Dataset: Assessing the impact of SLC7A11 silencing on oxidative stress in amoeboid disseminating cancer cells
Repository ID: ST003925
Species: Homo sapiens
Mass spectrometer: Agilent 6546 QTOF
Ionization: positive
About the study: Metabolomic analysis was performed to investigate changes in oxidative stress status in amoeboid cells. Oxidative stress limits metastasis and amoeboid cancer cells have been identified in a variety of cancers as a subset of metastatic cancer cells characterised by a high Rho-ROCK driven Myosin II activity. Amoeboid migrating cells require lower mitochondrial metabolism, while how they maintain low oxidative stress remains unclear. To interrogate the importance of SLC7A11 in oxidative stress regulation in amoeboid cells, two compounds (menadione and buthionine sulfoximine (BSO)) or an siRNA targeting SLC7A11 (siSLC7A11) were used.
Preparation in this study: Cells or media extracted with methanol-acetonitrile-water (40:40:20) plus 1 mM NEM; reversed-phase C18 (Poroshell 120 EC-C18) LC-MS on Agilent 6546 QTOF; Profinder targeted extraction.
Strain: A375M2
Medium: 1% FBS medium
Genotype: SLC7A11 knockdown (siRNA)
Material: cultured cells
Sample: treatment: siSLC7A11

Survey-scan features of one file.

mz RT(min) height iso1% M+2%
254.997 4.23 8.3e3 - -
214.010 4.23 8.0e3 - -
373.987 4.23 6.1e3 - -
109.991 4.23 6.0e3 - -
209.127 4.25 2.5e4 - -
241.078 4.25 1.6e4 - -
118.086 4.25 1.5e4 - -
248.031 4.25 1.4e4 - -
139.023 4.25 1.2e4 - -
390.966 4.25 1.2e4 - -
406.027 4.25 1.2e4 - -
100.010 4.25 1.0e4 - -
134.044 4.25 9.7e3 - -
396.258 4.25 9.6e3 - -
281.123 4.25 9.1e3 - -
331.013 4.25 8.5e3 - -
144.101 4.25 7.7e3 - -
389.048 4.25 7.5e3 - -
464.062 4.25 7.2e3 - -
145.049 4.25 6.9e3 - -
407.042 4.25 6.9e3 - -
390.062 4.25 6.9e3 - -
368.972 4.25 6.1e3 - -
390.051 4.25 6.0e3 - -
236.997 4.27 2.8e4 - -
481.041 4.27 2.5e4 19 11
105.000 4.27 1.8e4 - -
449.006 4.27 1.4e4 - -
341.109 4.27 1.3e4 - -
423.006 4.27 1.3e4 - -
111.007 4.27 1.2e4 - -
230.988 4.27 1.1e4 - -
407.031 4.27 1.0e4 - -
434.941 4.27 8.8e3 - -
509.040 4.27 7.7e3 - -
139.002 4.27 6.9e3 - -
258.979 4.27 6.8e3 - -
230.980 4.27 6.6e3 - -
392.956 4.27 6.4e3 - -
400.119 4.27 6.2e3 - -
229.153 4.27 6.1e3 - -
385.073 4.27 6.0e3 - -
598.970 4.27 6.0e3 - -
412.959 4.27 5.9e3 - -
195.031 4.27 5.9e3 - -
122.059 4.27 5.7e3 - -
124.990 4.27 5.4e3 - -
363.091 4.28 2.8e4 14 -
195.112 4.28 2.4e4 - -
241.153 4.28 2.2e4 18 -
470.994 4.28 1.6e4 21 25
106.064 4.28 1.5e4 - -
428.924 4.28 1.3e4 - -
250.037 4.28 1.1e4 - -
492.976 4.28 1.1e4 - -
158.153 4.28 1.1e4 - -
523.109 4.28 9.9e3 - -
508.942 4.28 7.5e3 - -
465.065 4.28 7.3e3 - -
545.091 4.28 6.7e3 - -
514.959 4.28 5.9e3 - -
668.936 4.28 5.4e3 - -
567.074 4.30 8.0e3 - -
123.067 4.30 7.3e3 - -
209.058 4.30 6.3e3 - -
699.072 4.30 5.6e3 - -
186.021 4.32 2.1e4 - -
486.959 4.32 1.8e4 16 13
204.031 4.32 9.9e3 - -
112.021 4.32 9.8e3 - -
272.018 4.32 9.6e3 23 -
539.075 4.32 8.2e3 - -
274.040 4.32 6.5e3 - -
662.920 4.32 6.5e3 35 38
678.888 4.32 5.6e3 - -
110.071 4.32 5.4e3 - -
138.066 4.33 1.1e4 - -
241.117 4.33 8.8e3 - -
502.926 4.33 8.8e3 - -
640.941 4.33 7.7e3 - -
715.038 4.33 5.9e3 - -
275.035 4.33 5.4e3 - -
311.006 4.35 1.1e4 - -
100.039 4.35 7.1e3 - -
450.992 4.35 6.7e3 - -
259.073 4.35 5.5e3 - -
167.996 4.37 1.5e4 - -
449.014 4.37 7.8e3 - -
402.080 4.37 6.3e3 41 28
174.013 4.38 8.4e3 - -
297.037 4.38 7.1e3 - -
113.077 4.38 5.4e3 - -
418.057 4.40 1.5e4 21 -
140.001 4.40 1.2e4 - -
365.941 4.40 1.2e4 - -
327.981 4.40 8.7e3 - -
101.070 4.40 7.9e3 - -
127.086 4.40 7.7e3 - -
381.906 4.40 7.6e3 - -
214.001 4.40 7.5e3 - -
235.074 4.40 5.5e3 - -
121.991 4.42 1.1e4 - -
153.101 4.42 6.1e3 - -
173.091 4.42 5.9e3 - -
414.996 4.43 2.1e4 13 -
245.050 4.43 1.8e4 16 -
237.083 4.43 6.1e3 - -
489.095 4.43 5.5e3 - -
198.024 4.45 6.0e3 - -
453.316 4.47 9.9e3 33 -
452.943 4.47 6.2e3 - -
436.977 4.48 8.6e3 - -
143.117 4.48 7.3e3 - -
129.102 4.50 2.0e4 - -
215.101 4.50 8.4e3 - -
360.025 4.50 6.2e3 - -
239.042 4.52 7.7e3 - -
239.033 4.55 7.8e3 - -
535.985 4.57 1.0e4 23 -
136.930 4.57 9.4e3 - -
366.039 4.60 7.5e3 - -
322.075 4.65 9.8e3 - -
352.933 4.68 5.4e3 - -
278.905 4.72 7.1e3 - -
200.928 4.85 8.4e3 - -
374.903 4.88 1.8e4 - -
258.881 4.88 8.0e3 - -
376.901 4.88 5.4e3 - -
298.869 4.92 1.1e4 - -
218.888 4.93 9.8e3 - -
456.825 4.95 8.8e3 - -
398.873 4.95 7.1e3 - -
484.274 4.97 1.9e4 24 -
348.068 4.97 9.0e3 - -
152.056 4.97 6.3e3 - -
340.269 4.97 6.2e3 - -
112.050 4.97 6.1e3 - -
327.078 5.02 1.7e4 22 -
434.843 5.02 1.5e4 - -
126.936 5.02 1.2e4 - -
288.971 5.02 9.1e3 - -
212.879 5.02 6.2e3 - -
326.918 5.02 5.9e3 - -
304.948 5.03 1.7e4 - -
326.930 5.03 1.3e4 - -
128.985 5.03 9.3e3 - -
348.912 5.03 7.5e3 - -
212.052 5.05 1.9e4 - -
342.895 5.05 1.1e4 - -
524.190 5.05 9.3e3 - -
231.096 5.07 2.5e4 13 -
389.964 5.07 1.3e4 - -
134.044 5.07 7.3e3 - -
198.036 5.08 2.5e4 - -
143.081 5.08 1.1e4 - -
411.946 5.08 6.0e3 - -
109.991 5.08 5.6e3 - -
220.018 5.08 5.5e3 - -
185.100 5.10 1.1e4 - -
396.895 5.10 9.2e3 - -
453.316 5.10 5.5e3 - -
445.006 5.12 6.1e3 - -
150.056 5.13 1.4e4 14 -
157.096 5.13 7.8e3 - -
186.094 5.15 1.2e4 - -
230.889 5.15 9.2e3 - -
128.070 5.15 8.4e3 - -
171.121 5.15 5.5e3 - -
144.101 5.17 5.6e3 - -
145.049 5.18 5.9e3 - -
280.089 5.18 5.8e3 - -
376.892 5.20 1.1e4 - -
121.050 5.20 1.1e4 - -
272.159 5.23 2.5e4 17 -
213.086 5.23 6.5e3 - -
209.127 5.25 1.6e4 19 -
252.864 5.27 7.4e3 - -
104.052 5.28 8.4e3 - -
610.805 5.28 8.4e3 - -
133.031 5.30 1.6e4 - -
588.822 5.30 1.1e4 - -
368.874 5.32 2.1e4 12 -
352.908 5.32 1.5e4 12 -
314.949 5.32 9.8e3 - -
110.975 5.33 2.4e4 - -
270.975 5.33 7.7e3 - -
136.024 5.33 7.6e3 19 -
154.964 5.35 2.3e4 - -
374.915 5.38 9.7e3 - -
117.057 5.40 5.9e3 - -
136.083 5.42 2.5e4 - -
148.047 5.42 5.5e3 - -
118.064 5.43 1.4e4 - -
121.064 5.45 2.4e4 - -
137.059 5.45 1.0e4 - -
105.044 5.47 1.5e4 - -
204.062 5.47 1.0e4 17 -
241.078 5.47 6.0e3 - -
922.005 5.48 1.3e4 27 -
395.990 5.48 9.5e3 - -
